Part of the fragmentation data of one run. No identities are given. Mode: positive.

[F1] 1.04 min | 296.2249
mz: 294.1579, int: 1000
mz: 256.1914, int: 731
mz: 247.0837, int: 756
mz: 238.1777, int: 769
mz: 230.1559, int: 769
mz: 214.9152, int: 769
mz: 192.0999, int: 795
mz: 184.1325, int: 756
mz: 170.0945, int: 731
mz: 166.0840, int: 666
mz: 158.9095, int: 885
mz: 127.0865, int: 654
mz: 112.1116, int: 692
mz: 98.0929, int: 679

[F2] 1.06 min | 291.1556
mz: 275.1124, int: 679
mz: 261.1413, int: 403
mz: 261.1023, int: 1000
mz: 259.0942, int: 463
mz: 257.1035, int: 515
mz: 250.1548, int: 388
mz: 247.1118, int: 448
mz: 245.0998, int: 500
mz: 230.1167, int: 798
mz: 229.1041, int: 448
mz: 188.1333, int: 433
mz: 181.1427, int: 477
mz: 177.1035, int: 448
mz: 136.9857, int: 619

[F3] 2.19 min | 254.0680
mz: 213.9541, int: 307
mz: 201.1862, int: 276
mz: 194.0408, int: 332
mz: 193.9771, int: 271
mz: 190.0962, int: 412
mz: 188.0797, int: 1000
mz: 183.1057, int: 276
mz: 167.0843, int: 528
mz: 157.0194, int: 332
mz: 156.0111, int: 653
mz: 129.0997, int: 317
mz: 108.0426, int: 553
mz: 107.0603, int: 332
mz: 99.0550, int: 271

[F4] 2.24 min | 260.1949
mz: 257.9590, int: 732
mz: 241.0822, int: 817
mz: 226.8691, int: 690
mz: 220.9125, int: 747
mz: 200.9210, int: 831
mz: 194.0851, int: 676
mz: 183.9115, int: 648
mz: 170.1129, int: 718
mz: 166.0301, int: 887
mz: 160.1259, int: 676
mz: 152.9501, int: 662
mz: 136.0723, int: 690
mz: 129.0522, int: 676
mz: 98.9719, int: 1000

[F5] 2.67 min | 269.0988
mz: 267.1136, int: 337
mz: 258.0420, int: 337
mz: 251.1347, int: 583
mz: 215.1810, int: 417
mz: 198.1080, int: 350
mz: 187.0899, int: 356
mz: 183.0846, int: 331
mz: 182.0760, int: 436
mz: 159.0828, int: 344
mz: 158.1185, int: 1000
mz: 158.0481, int: 399
mz: 130.1257, int: 356
mz: 130.0626, int: 337
mz: 112.1139, int: 423

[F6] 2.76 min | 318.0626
mz: 303.1143, int: 550
mz: 300.1609, int: 703
mz: 274.1697, int: 540
mz: 272.1672, int: 775
mz: 264.9651, int: 504
mz: 243.0977, int: 522
mz: 206.0746, int: 496
mz: 198.0882, int: 504
mz: 196.1710, int: 1000
mz: 196.1386, int: 514
mz: 171.1471, int: 496
mz: 167.0826, int: 595
mz: 147.1187, int: 586
mz: 120.0784, int: 496

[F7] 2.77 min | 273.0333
mz: 241.0603, int: 73
mz: 240.0533, int: 406
mz: 239.0548, int: 289
mz: 238.0533, int: 1000
mz: 235.1142, int: 68
mz: 226.2011, int: 81
mz: 207.1413, int: 79
mz: 203.0865, int: 188
mz: 202.0748, int: 231
mz: 172.1323, int: 72
mz: 162.0650, int: 82
mz: 130.0711, int: 79
mz: 126.0100, int: 72
mz: 102.0372, int: 88

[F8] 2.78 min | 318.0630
mz: 309.2623, int: 793
mz: 302.1073, int: 646
mz: 301.1502, int: 646
mz: 300.1671, int: 659
mz: 286.0767, int: 659
mz: 264.1726, int: 1000
mz: 255.1580, int: 634
mz: 251.2672, int: 744
mz: 231.1625, int: 659
mz: 225.0270, int: 646
mz: 200.0365, int: 744
mz: 192.9145, int: 707
mz: 184.0761, int: 719
mz: 97.9906, int: 719

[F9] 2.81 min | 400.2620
mz: 398.3066, int: 495
mz: 324.2078, int: 467
mz: 323.1995, int: 983
mz: 282.1958, int: 461
mz: 281.1905, int: 795
mz: 279.1729, int: 1000
mz: 272.1480, int: 611
mz: 263.1829, int: 550
mz: 251.1768, int: 506
mz: 233.1269, int: 672
mz: 212.1516, int: 567
mz: 180.1351, int: 516
mz: 173.0935, int: 550
mz: 167.0855, int: 861

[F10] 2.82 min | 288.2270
mz: 286.1961, int: 156
mz: 273.0221, int: 862
mz: 239.0539, int: 117
mz: 238.0545, int: 1000
mz: 237.0374, int: 106
mz: 230.1434, int: 133
mz: 229.1450, int: 109
mz: 229.0561, int: 76
mz: 212.0373, int: 109
mz: 211.8150, int: 75
mz: 203.0890, int: 71
mz: 202.0804, int: 160
mz: 154.8927, int: 75
mz: 103.0629, int: 75

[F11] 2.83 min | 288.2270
mz: 286.2081, int: 126
mz: 285.0784, int: 109
mz: 273.0221, int: 683
mz: 247.0053, int: 132
mz: 241.1033, int: 118
mz: 239.0532, int: 170
mz: 238.0518, int: 1000
mz: 229.1433, int: 319
mz: 213.0474, int: 107
mz: 198.0746, int: 121
mz: 172.1300, int: 147
mz: 146.9091, int: 107
mz: 127.1137, int: 165
mz: 113.0449, int: 116

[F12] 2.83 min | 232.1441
mz: 216.1112, int: 383
mz: 215.1090, int: 1000
mz: 215.0806, int: 307
mz: 188.1338, int: 175
mz: 186.1290, int: 558
mz: 186.0249, int: 182
mz: 177.0192, int: 178
mz: 176.0333, int: 205
mz: 159.9398, int: 185
mz: 129.1476, int: 188
mz: 129.0685, int: 304
mz: 128.1426, int: 297
mz: 105.0049, int: 205
mz: 99.0214, int: 185

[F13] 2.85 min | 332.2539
mz: 285.1588, int: 600
mz: 283.2068, int: 653
mz: 277.0832, int: 579
mz: 268.1714, int: 589
mz: 255.1611, int: 779
mz: 250.9645, int: 568
mz: 242.1523, int: 926
mz: 240.1749, int: 558
mz: 210.1859, int: 1000
mz: 206.8753, int: 589
mz: 174.0196, int: 589
mz: 173.1258, int: 558
mz: 156.0834, int: 610
mz: 143.1165, int: 695

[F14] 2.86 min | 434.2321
mz: 413.1741, int: 913
mz: 357.2181, int: 956
mz: 305.1862, int: 826
mz: 285.1088, int: 1000
mz: 275.0173, int: 855
mz: 237.1598, int: 942
mz: 195.0643, int: 913
mz: 170.0559, int: 811
mz: 156.1107, int: 870
mz: 146.0999, int: 797
mz: 143.0832, int: 870
mz: 132.1077, int: 797
mz: 129.0704, int: 913
mz: 115.0920, int: 826

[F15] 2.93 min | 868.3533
mz: 578.2677, int: 323
mz: 577.2649, int: 1000
mz: 403.2373, int: 142
mz: 402.2349, int: 281
mz: 401.2317, int: 783
mz: 341.2112, int: 327
mz: 323.1967, int: 270
mz: 292.0639, int: 216
mz: 281.1894, int: 381
mz: 278.0360, int: 166
mz: 277.0366, int: 342
mz: 275.0368, int: 717
mz: 160.9710, int: 180
mz: 158.9750, int: 170

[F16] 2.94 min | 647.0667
mz: 645.0413, int: 66
mz: 531.6519, int: 67
mz: 358.9879, int: 70
mz: 357.9794, int: 208
mz: 356.9874, int: 173
mz: 355.9829, int: 961
mz: 354.9890, int: 190
mz: 353.9848, int: 1000
mz: 292.0661, int: 75
mz: 290.0509, int: 80
mz: 277.0397, int: 77
mz: 276.0381, int: 74
mz: 275.0388, int: 142
mz: 158.9756, int: 88

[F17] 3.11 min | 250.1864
mz: 248.0763, int: 240
mz: 242.2453, int: 222
mz: 235.9421, int: 284
mz: 232.0746, int: 1000
mz: 224.9167, int: 249
mz: 204.0835, int: 209
mz: 199.9438, int: 209
mz: 194.9149, int: 236
mz: 169.1026, int: 307
mz: 152.9428, int: 222
mz: 137.0419, int: 222
mz: 134.9931, int: 236
mz: 131.9774, int: 284
mz: 105.0334, int: 258

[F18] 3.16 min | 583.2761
mz: 523.2308, int: 106
mz: 511.2272, int: 89
mz: 465.2295, int: 164
mz: 424.1896, int: 73
mz: 331.1652, int: 95
mz: 330.1623, int: 107
mz: 299.1345, int: 129
mz: 298.1213, int: 236
mz: 297.1216, int: 1000
mz: 275.1295, int: 73
mz: 269.1400, int: 72
mz: 239.1117, int: 108
mz: 227.1254, int: 78
mz: 158.9724, int: 119

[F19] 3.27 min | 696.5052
mz: 527.2611, int: 36
mz: 430.0964, int: 38
mz: 429.1263, int: 129
mz: 428.1367, int: 74
mz: 427.1312, int: 150
mz: 366.2309, int: 32
mz: 365.2044, int: 32
mz: 295.2413, int: 275
mz: 295.1111, int: 32
mz: 294.2388, int: 1000
mz: 266.8470, int: 34
mz: 206.9725, int: 34
mz: 159.1304, int: 34
mz: 128.8465, int: 32

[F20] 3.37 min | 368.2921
mz: 366.2686, int: 1000
mz: 366.2462, int: 698
mz: 328.9778, int: 814
mz: 309.2309, int: 675
mz: 308.1914, int: 628
mz: 291.2145, int: 651
mz: 207.2132, int: 698
mz: 194.1906, int: 616
mz: 191.1997, int: 791
mz: 183.0789, int: 640
mz: 175.1535, int: 802
mz: 162.1337, int: 744
mz: 137.1374, int: 628
mz: 135.1165, int: 942

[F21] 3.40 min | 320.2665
mz: 313.0172, int: 721
mz: 300.3014, int: 721
mz: 292.0637, int: 709
mz: 289.8816, int: 683
mz: 287.9608, int: 747
mz: 261.1771, int: 835
mz: 258.0804, int: 810
mz: 245.0462, int: 747
mz: 237.8926, int: 696
mz: 216.9268, int: 848
mz: 208.0616, int: 734
mz: 201.0761, int: 696
mz: 200.1659, int: 1000
mz: 178.8875, int: 861

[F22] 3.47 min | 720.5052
mz: 684.8455, int: 45
mz: 684.0439, int: 44
mz: 424.2145, int: 57
mz: 423.2603, int: 52
mz: 423.2096, int: 143
mz: 349.0050, int: 44
mz: 321.2573, int: 216
mz: 320.2547, int: 1000
mz: 320.0405, int: 46
mz: 257.1229, int: 52
mz: 254.8976, int: 43
mz: 184.0735, int: 42
mz: 122.8346, int: 47
mz: 97.9848, int: 41

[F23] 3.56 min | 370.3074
mz: 368.2776, int: 1000
mz: 363.3507, int: 122
mz: 354.7706, int: 147
mz: 312.2271, int: 187
mz: 311.2221, int: 244
mz: 310.1992, int: 193
mz: 309.2587, int: 218
mz: 308.2537, int: 244
mz: 263.9559, int: 122
mz: 243.2121, int: 122
mz: 193.1964, int: 122
mz: 175.1499, int: 138
mz: 161.1286, int: 233
mz: 144.1028, int: 118

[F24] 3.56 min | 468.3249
mz: 445.1680, int: 51
mz: 398.9703, int: 49
mz: 362.2404, int: 50
mz: 287.0364, int: 39
mz: 276.1698, int: 54
mz: 267.9629, int: 49
mz: 259.1298, int: 40
mz: 258.1155, int: 46
mz: 185.0767, int: 109
mz: 184.0728, int: 1000
mz: 182.9414, int: 48
mz: 178.8821, int: 44
mz: 167.0082, int: 49
mz: 124.9990, int: 78

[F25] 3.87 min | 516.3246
mz: 513.7922, int: 197
mz: 459.2410, int: 246
mz: 458.2368, int: 259
mz: 457.2298, int: 1000
mz: 454.8580, int: 193
mz: 311.2591, int: 397
mz: 184.0723, int: 725
mz: 162.9732, int: 187
mz: 149.1343, int: 285
mz: 146.9839, int: 233
mz: 131.0874, int: 200
mz: 121.1032, int: 187
mz: 97.0633, int: 193
mz: 95.0851, int: 207

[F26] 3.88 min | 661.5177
mz: 588.6597, int: 86
mz: 584.5254, int: 80
mz: 365.2043, int: 145
mz: 364.2062, int: 809
mz: 363.2146, int: 184
mz: 362.2099, int: 1000
mz: 361.2793, int: 81
mz: 346.1988, int: 122
mz: 328.1835, int: 82
mz: 327.1725, int: 115
mz: 318.0886, int: 90
mz: 316.1966, int: 91
mz: 282.2762, int: 154
mz: 141.1692, int: 98

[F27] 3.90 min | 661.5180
mz: 648.7731, int: 86
mz: 628.3124, int: 92
mz: 624.1354, int: 88
mz: 364.2101, int: 446
mz: 363.2138, int: 276
mz: 362.2097, int: 1000
mz: 346.2014, int: 114
mz: 344.1994, int: 144
mz: 327.1806, int: 93
mz: 316.1832, int: 134
mz: 314.1903, int: 112
mz: 300.2841, int: 143
mz: 278.9440, int: 91
mz: 256.1153, int: 91

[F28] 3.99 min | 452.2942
mz: 440.1122, int: 87
mz: 435.2669, int: 211
mz: 434.2685, int: 550
mz: 406.2299, int: 103
mz: 391.2219, int: 167
mz: 343.4006, int: 90
mz: 312.2613, int: 174
mz: 311.2569, int: 1000
mz: 280.2538, int: 86
mz: 273.0941, int: 83
mz: 237.2221, int: 91
mz: 184.0747, int: 142
mz: 182.1084, int: 90
mz: 121.0967, int: 76

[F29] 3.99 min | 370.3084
mz: 353.3185, int: 636
mz: 342.2476, int: 1000
mz: 340.2520, int: 612
mz: 312.2260, int: 824
mz: 311.2184, int: 929
mz: 305.9546, int: 788
mz: 267.2049, int: 647
mz: 259.0404, int: 659
mz: 254.8500, int: 694
mz: 241.1288, int: 706
mz: 227.2034, int: 882
mz: 205.1023, int: 636
mz: 179.9909, int: 624
mz: 138.9959, int: 753

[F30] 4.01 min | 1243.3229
mz: 1158.2822, int: 39
mz: 1020.9892, int: 36
mz: 944.3986, int: 38
mz: 692.4568, int: 38
mz: 524.0410, int: 53
mz: 457.2414, int: 38
mz: 438.3063, int: 48
mz: 384.1894, int: 40
mz: 323.2726, int: 189
mz: 322.2705, int: 1000
mz: 277.1361, int: 41
mz: 262.0491, int: 36
mz: 233.1752, int: 47
mz: 104.1059, int: 115

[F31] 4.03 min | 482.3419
mz: 479.3167, int: 53
mz: 464.3095, int: 59
mz: 443.2640, int: 60
mz: 440.1281, int: 56
mz: 436.4711, int: 63
mz: 423.2268, int: 53
mz: 378.0627, int: 51
mz: 377.7108, int: 50
mz: 299.2540, int: 60
mz: 211.0162, int: 56
mz: 186.0815, int: 67
mz: 184.0726, int: 1000
mz: 125.0005, int: 62
mz: 104.1058, int: 63

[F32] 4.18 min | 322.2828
mz: 307.2852, int: 553
mz: 306.2781, int: 588
mz: 284.0278, int: 341
mz: 281.0582, int: 394
mz: 280.2618, int: 1000
mz: 277.8455, int: 335
mz: 276.2678, int: 706
mz: 275.1295, int: 388
mz: 270.9315, int: 318
mz: 264.2697, int: 394
mz: 259.2068, int: 329
mz: 226.9081, int: 429
mz: 170.9001, int: 347
mz: 99.0808, int: 365

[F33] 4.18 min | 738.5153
mz: 463.8808, int: 57
mz: 446.8699, int: 44
mz: 439.1953, int: 111
mz: 438.1953, int: 294
mz: 437.1927, int: 1000
mz: 389.7730, int: 45
mz: 359.2742, int: 48
mz: 346.1969, int: 43
mz: 340.3068, int: 42
mz: 337.3004, int: 48
mz: 324.2890, int: 50
mz: 262.8453, int: 44
mz: 153.1224, int: 53
mz: 119.9500, int: 46

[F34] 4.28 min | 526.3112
mz: 524.2728, int: 1000
mz: 523.3502, int: 102
mz: 482.2340, int: 119
mz: 481.2294, int: 137
mz: 474.9323, int: 80
mz: 386.2744, int: 85
mz: 385.2742, int: 483
mz: 361.2767, int: 82
mz: 337.2746, int: 71
mz: 186.0740, int: 98
mz: 184.0695, int: 150
mz: 164.0084, int: 139
mz: 133.1003, int: 100
mz: 120.9670, int: 85

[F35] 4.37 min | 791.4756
mz: 730.5463, int: 72
mz: 656.1221, int: 77
mz: 652.1277, int: 78
mz: 559.7249, int: 83
mz: 528.0158, int: 84
mz: 430.4121, int: 91
mz: 408.2191, int: 161
mz: 407.2832, int: 101
mz: 407.2175, int: 1000
mz: 384.0792, int: 87
mz: 353.9395, int: 78
mz: 347.1986, int: 175
mz: 223.1063, int: 77
mz: 184.0748, int: 81

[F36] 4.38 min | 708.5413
mz: 483.2195, int: 45
mz: 407.2128, int: 59
mz: 348.0579, int: 51
mz: 326.2932, int: 78
mz: 325.2885, int: 176
mz: 324.2867, int: 1000
mz: 323.2788, int: 153
mz: 322.6826, int: 42
mz: 322.2711, int: 393
mz: 320.3459, int: 45
mz: 316.8340, int: 53
mz: 164.8199, int: 45
mz: 116.8587, int: 52
mz: 106.8711, int: 45

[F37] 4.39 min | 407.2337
mz: 405.2500, int: 304
mz: 383.8217, int: 297
mz: 358.0573, int: 354
mz: 352.7315, int: 354
mz: 349.1794, int: 323
mz: 348.2099, int: 506
mz: 347.1921, int: 1000
mz: 339.2193, int: 323
mz: 328.8334, int: 335
mz: 296.2197, int: 399
mz: 282.1299, int: 329
mz: 230.0598, int: 323
mz: 185.1060, int: 335
mz: 119.0518, int: 399

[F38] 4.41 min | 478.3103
mz: 461.2894, int: 206
mz: 460.5231, int: 68
mz: 460.2768, int: 230
mz: 377.1700, int: 71
mz: 338.2786, int: 235
mz: 337.2722, int: 1000
mz: 329.8875, int: 73
mz: 264.2340, int: 99
mz: 263.2357, int: 116
mz: 216.0641, int: 103
mz: 184.0728, int: 127
mz: 124.9971, int: 98
mz: 123.1214, int: 75
mz: 104.1036, int: 70

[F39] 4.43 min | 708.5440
mz: 706.1250, int: 36
mz: 667.9360, int: 32
mz: 626.7377, int: 46
mz: 508.2713, int: 39
mz: 488.0768, int: 35
mz: 352.1935, int: 37
mz: 325.2867, int: 166
mz: 324.2867, int: 1000
mz: 323.2737, int: 110
mz: 323.0290, int: 42
mz: 322.2710, int: 498
mz: 321.2531, int: 51
mz: 282.1966, int: 35
mz: 137.1000, int: 32

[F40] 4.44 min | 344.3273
mz: 326.3017, int: 201
mz: 304.1197, int: 148
mz: 302.2948, int: 119
mz: 301.2936, int: 311
mz: 300.2888, int: 1000
mz: 296.1854, int: 126
mz: 283.2738, int: 203
mz: 282.2804, int: 402
mz: 254.2879, int: 116
mz: 253.2706, int: 123
mz: 218.7710, int: 112
mz: 164.8351, int: 112
mz: 117.8349, int: 119
mz: 95.0879, int: 119

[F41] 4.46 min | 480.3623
mz: 478.2960, int: 368
mz: 460.3013, int: 135
mz: 452.5188, int: 156
mz: 417.2482, int: 141
mz: 337.2703, int: 341
mz: 312.2590, int: 193
mz: 311.2563, int: 1000
mz: 272.7815, int: 169
mz: 242.2636, int: 133
mz: 209.0576, int: 255
mz: 184.0735, int: 306
mz: 108.9534, int: 150
mz: 105.1115, int: 156
mz: 104.1074, int: 351

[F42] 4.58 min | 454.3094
mz: 407.4677, int: 67
mz: 402.0442, int: 78
mz: 398.3309, int: 67
mz: 317.8296, int: 79
mz: 315.2796, int: 75
mz: 314.2771, int: 268
mz: 313.2721, int: 1000
mz: 312.2503, int: 67
mz: 291.2890, int: 67
mz: 258.2435, int: 64
mz: 257.2502, int: 109
mz: 216.0663, int: 64
mz: 206.8782, int: 87
mz: 163.8608, int: 76

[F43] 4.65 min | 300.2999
mz: 298.3222, int: 94
mz: 285.2984, int: 89
mz: 284.2935, int: 479
mz: 283.2797, int: 324
mz: 282.2783, int: 1000
mz: 280.1548, int: 103
mz: 270.2788, int: 122
mz: 266.2817, int: 97
mz: 254.2830, int: 100
mz: 252.2662, int: 149
mz: 239.2384, int: 89
mz: 229.0227, int: 103
mz: 212.1507, int: 102
mz: 175.0761, int: 97

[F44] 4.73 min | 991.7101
mz: 907.5558, int: 59
mz: 809.1541, int: 54
mz: 625.3342, int: 53
mz: 603.2884, int: 82
mz: 534.3523, int: 60
mz: 497.3951, int: 53
mz: 497.3432, int: 130
mz: 496.4106, int: 59
mz: 496.3394, int: 273
mz: 459.2502, int: 98
mz: 186.0708, int: 87
mz: 185.0790, int: 135
mz: 184.0729, int: 1000
mz: 104.1060, int: 58

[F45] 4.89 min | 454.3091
mz: 437.2812, int: 57
mz: 436.2818, int: 195
mz: 394.2450, int: 26
mz: 393.2408, int: 84
mz: 315.2792, int: 45
mz: 314.2761, int: 220
mz: 313.2728, int: 1000
mz: 283.2769, int: 23
mz: 282.2752, int: 126
mz: 217.0664, int: 23
mz: 216.0631, int: 37
mz: 179.0500, int: 32
mz: 155.0100, int: 31
mz: 142.0245, int: 35

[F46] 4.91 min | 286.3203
mz: 284.2931, int: 183
mz: 270.3084, int: 63
mz: 269.3027, int: 166
mz: 268.2996, int: 1000
mz: 267.2861, int: 76
mz: 266.2824, int: 123
mz: 264.1048, int: 70
mz: 258.1509, int: 72
mz: 227.1990, int: 61
mz: 205.1763, int: 71
mz: 192.9617, int: 136
mz: 161.9640, int: 62
mz: 154.9392, int: 160
mz: 136.9303, int: 190

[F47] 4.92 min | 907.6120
mz: 860.1830, int: 85
mz: 696.3945, int: 93
mz: 609.2502, int: 82
mz: 521.1714, int: 80
mz: 504.3411, int: 95
mz: 456.3030, int: 83
mz: 455.2951, int: 324
mz: 454.2929, int: 1000
mz: 436.2856, int: 88
mz: 378.8915, int: 83
mz: 315.2816, int: 102
mz: 314.2752, int: 160
mz: 313.2731, int: 241
mz: 168.9706, int: 88

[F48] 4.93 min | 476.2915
mz: 458.2592, int: 71
mz: 443.2373, int: 81
mz: 434.4204, int: 62
mz: 434.2360, int: 152
mz: 433.2317, int: 1000
mz: 416.2191, int: 59
mz: 415.2191, int: 342
mz: 313.2694, int: 159
mz: 280.3080, int: 63
mz: 195.0031, int: 88
mz: 192.9566, int: 84
mz: 184.0760, int: 57
mz: 164.0059, int: 134
mz: 110.1069, int: 57

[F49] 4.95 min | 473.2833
mz: 467.2184, int: 135
mz: 449.1948, int: 256
mz: 449.1181, int: 114
mz: 434.2352, int: 239
mz: 433.2326, int: 1000
mz: 415.2262, int: 283
mz: 377.2780, int: 118
mz: 353.2677, int: 186
mz: 347.9386, int: 112
mz: 313.3233, int: 131
mz: 313.2725, int: 816
mz: 290.9342, int: 180
mz: 195.0037, int: 169
mz: 174.0326, int: 125

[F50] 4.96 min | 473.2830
mz: 434.2323, int: 253
mz: 433.2314, int: 1000
mz: 426.4748, int: 113
mz: 415.2207, int: 410
mz: 412.2726, int: 157
mz: 366.9965, int: 118
mz: 313.2701, int: 566
mz: 308.9508, int: 113
mz: 306.0725, int: 124
mz: 288.9135, int: 150
mz: 195.0041, int: 170
mz: 154.9449, int: 113
mz: 141.9810, int: 144
mz: 132.0321, int: 126

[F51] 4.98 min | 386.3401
mz: 369.8415, int: 615
mz: 363.6578, int: 648
mz: 338.2983, int: 615
mz: 328.2625, int: 582
mz: 327.0785, int: 857
mz: 325.2174, int: 1000
mz: 323.2936, int: 549
mz: 295.1658, int: 692
mz: 229.9932, int: 758
mz: 225.9919, int: 923
mz: 215.9843, int: 681
mz: 167.0801, int: 692
mz: 158.9724, int: 648
mz: 136.9346, int: 670

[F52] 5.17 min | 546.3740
mz: 544.3347, int: 1000
mz: 544.2485, int: 64
mz: 489.6913, int: 65
mz: 486.2685, int: 100
mz: 485.2636, int: 135
mz: 380.0501, int: 65
mz: 341.3131, int: 63
mz: 340.2998, int: 64
mz: 226.9560, int: 63
mz: 184.0727, int: 370
mz: 146.9795, int: 337
mz: 125.0028, int: 77
mz: 104.1060, int: 138
mz: 97.1044, int: 76

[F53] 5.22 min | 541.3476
mz: 501.2228, int: 101
mz: 486.2680, int: 120
mz: 485.2609, int: 767
mz: 439.7405, int: 69
mz: 432.2424, int: 83
mz: 361.2688, int: 177
mz: 340.2928, int: 198
mz: 339.2877, int: 882
mz: 236.9743, int: 83
mz: 181.0226, int: 75
mz: 177.1674, int: 75
mz: 146.9813, int: 1000
mz: 109.0997, int: 90
mz: 95.0336, int: 68

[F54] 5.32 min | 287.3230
mz: 285.2795, int: 120
mz: 281.3481, int: 125
mz: 277.1558, int: 131
mz: 269.3011, int: 619
mz: 268.2992, int: 1000
mz: 268.1436, int: 214
mz: 260.7430, int: 143
mz: 228.9865, int: 129
mz: 227.1867, int: 163
mz: 219.7576, int: 127
mz: 212.9250, int: 131
mz: 168.1748, int: 167
mz: 146.0877, int: 131
mz: 111.1154, int: 209

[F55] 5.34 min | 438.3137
mz: 420.2894, int: 500
mz: 398.2788, int: 227
mz: 397.2646, int: 315
mz: 395.2907, int: 342
mz: 378.7089, int: 238
mz: 284.2940, int: 438
mz: 270.1654, int: 235
mz: 267.2820, int: 323
mz: 266.2830, int: 1000
mz: 248.9543, int: 265
mz: 184.0111, int: 242
mz: 159.1830, int: 208
mz: 155.0064, int: 354
mz: 98.9836, int: 242

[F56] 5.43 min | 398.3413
mz: 396.3387, int: 133
mz: 379.7476, int: 104
mz: 367.7669, int: 100
mz: 358.1098, int: 111
mz: 356.1209, int: 107
mz: 341.2579, int: 158
mz: 340.2581, int: 253
mz: 339.2526, int: 1000
mz: 278.9507, int: 97
mz: 255.2312, int: 213
mz: 237.2132, int: 213
mz: 228.2767, int: 111
mz: 150.0483, int: 99
mz: 144.1037, int: 262

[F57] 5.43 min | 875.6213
mz: 504.3440, int: 63
mz: 445.2763, int: 46
mz: 440.3049, int: 124
mz: 439.3023, int: 252
mz: 438.2959, int: 1000
mz: 420.2914, int: 48
mz: 364.2568, int: 40
mz: 285.2976, int: 57
mz: 284.2936, int: 116
mz: 267.2908, int: 82
mz: 266.2834, int: 232
mz: 210.8546, int: 37
mz: 175.8958, int: 34
mz: 155.0099, int: 55

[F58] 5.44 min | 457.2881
mz: 445.1176, int: 207
mz: 430.2508, int: 177
mz: 417.2374, int: 1000
mz: 401.4460, int: 187
mz: 399.1254, int: 180
mz: 360.8634, int: 193
mz: 337.3112, int: 197
mz: 274.0184, int: 220
mz: 265.2699, int: 180
mz: 229.9691, int: 213
mz: 224.0640, int: 193
mz: 210.9631, int: 256
mz: 176.9930, int: 682
mz: 145.9948, int: 292

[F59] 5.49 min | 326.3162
mz: 316.6918, int: 103
mz: 310.3091, int: 255
mz: 308.2924, int: 258
mz: 283.2838, int: 160
mz: 282.2778, int: 1000
mz: 279.2874, int: 166
mz: 278.2817, int: 550
mz: 269.1592, int: 100
mz: 264.2677, int: 115
mz: 263.8976, int: 97
mz: 211.2041, int: 142
mz: 197.1402, int: 95
mz: 183.8061, int: 100
mz: 121.0133, int: 98

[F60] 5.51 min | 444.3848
mz: 423.0960, int: 887
mz: 365.8273, int: 807
mz: 291.9139, int: 775
mz: 285.0276, int: 855
mz: 267.3053, int: 968
mz: 262.2584, int: 726
mz: 257.9429, int: 919
mz: 192.9558, int: 775
mz: 181.1616, int: 1000
mz: 166.0582, int: 775
mz: 158.9798, int: 807
mz: 145.0484, int: 871
mz: 135.1155, int: 758
mz: 123.1103, int: 710

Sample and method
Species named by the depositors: Homo sapiens
Acquired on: maXis
Preparation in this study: Samples extracted with ethyl acetate or methanol; analysed by LC-MS/MS on a maXis qTOF instrument.
Study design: Tandem MS dataset of lung samples from cystic fibrosis patients, extracted with ethyl acetate or methanol. The design compares the two extraction solvents across samples.
This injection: clinical group: cystic fibrosis; extract: methanol
Data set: Lung cysticFibrosis tandemMS
